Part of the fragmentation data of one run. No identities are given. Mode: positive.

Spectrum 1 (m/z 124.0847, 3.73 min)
79.056:31 84.963:82 97.068:48 102.975:43 124.087:999

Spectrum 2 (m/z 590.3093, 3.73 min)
164.071:49 197.107:22 211.122:48 284.147:22 299.140:22 343.165:999 344.171:205 345.174:26 464.212:70 465.233:66 466.230:38 467.239:25 587.183:21 587.288:144 588.294:58 590.311:108

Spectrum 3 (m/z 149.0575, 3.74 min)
77.035:55 79.054:50 105.034:137 122.018:80 128.984:46 130.085:37 137.028:62 149.057:999

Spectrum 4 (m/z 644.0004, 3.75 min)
131.091:86 151.015:112 157.079:83 304.950:102 310.978:90 397.311:102 423.980:90 535.036:115 538.031:96 542.161:118 561.261:90 583.557:86 588.328:102 607.369:125 640.890:86 641.719:90 642.027:86 644.004:999

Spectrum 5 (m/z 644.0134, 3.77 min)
157.024:108 201.164:88 215.022:91 234.951:78 238.085:98 302.149:78 315.134:101 317.128:91 395.006:84 405.201:98 543.176:95 562.101:108 563.531:101 569.441:122 582.257:95 603.322:81 615.177:122 644.011:999

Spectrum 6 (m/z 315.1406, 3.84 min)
105.111:110 123.082:61 128.063:59 138.088:48 145.977:48 149.060:999 150.060:59 151.064:72 159.116:51 184.979:55 190.985:72 198.119:57 222.088:53 223.071:74 227.129:67 255.006:67 278.056:51 303.100:51

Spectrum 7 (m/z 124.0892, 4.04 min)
123.048:82 123.091:136 124.056:44 124.087:999

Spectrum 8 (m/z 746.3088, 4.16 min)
284.107:72 297.124:505 299.135:92 315.174:85 330.160:92 347.199:69 401.472:74 413.211:74 512.708:78 558.019:67 565.212:74 583.254:999 584.264:584 594.371:67 734.675:113 742.440:113 743.410:150 746.309:168

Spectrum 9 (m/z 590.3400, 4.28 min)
89.059:767 124.079:355 133.084:679 144.077:485 146.095:225 166.085:310 168.108:155 177.110:400 188.102:360 210.114:160 221.136:292 232.135:257 343.164:999 344.171:292 349.176:175 464.215:202 587.286:167 588.299:217

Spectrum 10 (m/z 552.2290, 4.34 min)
89.059:516 102.067:148 124.080:204 133.084:552 144.079:191 155.099:177 177.112:153 210.119:125 221.137:122 265.140:140 395.219:184 413.242:363 414.233:123 493.198:261 511.198:200 512.197:148 529.212:999 530.220:273

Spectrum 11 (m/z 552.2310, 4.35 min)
80.053:124 89.060:215 102.068:114 133.085:227 168.105:77 177.112:165 251.091:89 395.227:258 396.226:148 413.235:440 414.238:147 431.244:215 449.267:87 493.194:118 511.203:300 529.210:999 530.212:236 531.213:129

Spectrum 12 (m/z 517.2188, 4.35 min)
87.036:73 91.050:65 126.023:69 134.084:69 142.937:999 180.100:60 221.139:93 243.158:65 264.905:60 282.178:67 285.225:73 288.104:73 337.113:69 357.292:58 382.983:58 417.171:62 435.248:60 511.194:67

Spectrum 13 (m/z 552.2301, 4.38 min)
133.086:72 221.120:70 249.086:85 269.105:79 395.225:319 413.235:960 414.239:123 431.244:247 432.247:108 449.256:75 493.195:359 494.194:129 511.204:316 512.212:138 529.134:89 529.216:999 530.218:511 531.185:82

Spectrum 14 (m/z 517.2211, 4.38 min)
80.053:151 117.089:72 124.079:90 132.082:77 142.938:999 143.065:72 143.938:135 166.090:101 173.083:80 175.098:93 248.925:85 272.151:104 285.082:85 329.208:101 371.164:74 454.229:80 509.494:77 517.220:529

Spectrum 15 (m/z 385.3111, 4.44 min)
121.100:237 135.115:548 147.121:999 161.136:229 163.152:295 189.162:393 213.161:369 215.177:540 239.181:246 241.183:246 268.217:295 277.216:237 286.901:237 309.226:287 323.275:246 349.284:270 367.308:508 383.330:246

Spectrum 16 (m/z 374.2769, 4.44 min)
123.121:128 133.101:312 135.118:146 159.117:430 161.129:194 163.157:125 175.147:156 210.138:194 247.149:125 289.218:118 354.259:270 355.117:125 355.262:999 356.268:177 357.276:253 358.019:163 372.245:135 374.281:153

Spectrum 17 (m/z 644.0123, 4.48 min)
124.087:105 198.902:102 204.085:175 221.017:109 229.947:105 256.978:105 331.149:96 337.121:105 383.216:102 384.165:102 446.252:89 457.974:105 477.148:102 484.538:93 577.209:93 578.052:93 623.502:96 644.007:999

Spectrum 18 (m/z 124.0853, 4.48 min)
95.082:41 107.062:67 110.036:73 124.087:999

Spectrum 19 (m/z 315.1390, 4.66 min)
96.087:88 102.091:97 105.034:151 121.085:138 124.055:122 131.028:104 149.061:999 150.064:270 159.077:88 160.942:110 180.103:85 208.014:94 240.056:182 246.159:82 250.941:82 267.089:85 282.016:122 301.160:189

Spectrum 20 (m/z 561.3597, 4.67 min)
143.098:77 143.969:77 168.034:89 188.989:92 202.900:80 210.117:107 236.973:86 250.175:80 261.128:86 278.938:83 284.127:80 325.143:86 349.266:104 431.199:98 436.245:80 475.088:80 513.281:92 561.358:999

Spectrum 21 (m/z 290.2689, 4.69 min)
93.073:95 98.976:45 139.133:70 140.073:55 149.026:75 149.054:63 166.085:53 174.962:63 205.009:48 221.150:53 226.063:63 242.249:210 248.921:48 250.027:60 254.250:105 255.175:53 272.253:128 290.272:999

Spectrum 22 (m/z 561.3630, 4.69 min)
133.101:68 142.943:120 157.098:95 164.918:98 183.062:63 227.181:68 240.026:98 286.156:90 303.172:71 365.321:79 368.346:76 391.082:68 428.361:73 475.462:87 524.156:68 529.358:76 558.427:76 561.360:999

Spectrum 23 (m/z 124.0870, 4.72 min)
107.062:71 124.087:999

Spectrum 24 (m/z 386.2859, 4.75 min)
95.085:108 103.042:47 109.105:58 179.150:46 183.150:53 183.174:58 211.115:62 221.105:51 248.991:87 255.125:46 256.983:46 257.313:62 272.214:46 327.189:53 377.018:51 383.020:69 384.274:55 386.290:999

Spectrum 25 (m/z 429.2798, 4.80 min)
138.055:846 184.101:640 197.019:640 203.177:666 205.105:718 243.143:999 283.282:640 304.893:589 307.000:589 313.272:589 339.951:743 344.009:846 364.128:820 365.313:589 382.216:718 414.306:718 427.050:718 427.140:615

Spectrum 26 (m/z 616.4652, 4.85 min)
117.090:412 175.133:545 243.942:581 245.937:642 248.920:400 267.946:460 269.934:400 287.942:412 289.944:599 331.959:745 383.319:575 383.337:636 384.340:902 393.972:932 476.000:527 540.004:745 558.023:618 616.472:999

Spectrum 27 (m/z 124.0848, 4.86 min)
77.908:80 84.080:56 94.028:43 120.983:65 124.088:999

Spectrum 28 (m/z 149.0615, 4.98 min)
94.066:56 99.991:61 105.034:138 106.919:49 131.025:54 134.029:90 149.062:999

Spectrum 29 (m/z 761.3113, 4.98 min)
209.107:60 225.100:81 241.131:102 254.135:98 271.150:104 297.132:65 299.146:999 300.146:281 327.025:63 475.170:528 476.174:202 506.241:81 583.250:79 584.257:106 591.855:65 740.126:67 759.291:138 761.301:69

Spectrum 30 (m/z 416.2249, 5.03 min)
91.055:40 109.080:22 111.045:21 117.069:30 119.086:999 120.088:147 120.930:22 131.090:21 133.065:27 135.082:309 151.082:24 239.987:22 281.141:42 282.143:33 283.151:24 378.304:26 405.006:26 414.323:30

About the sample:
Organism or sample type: Homo sapiens
Instrument: impact
This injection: time: day 2; extract: ethanol-water (9:1); method: C18 reverse phase, ESI positive, Maxis Impact HD; material: feces; clinical group: healthy
Study: Malawi Legume Study
Tags: Stool, metabolomics
MassIVE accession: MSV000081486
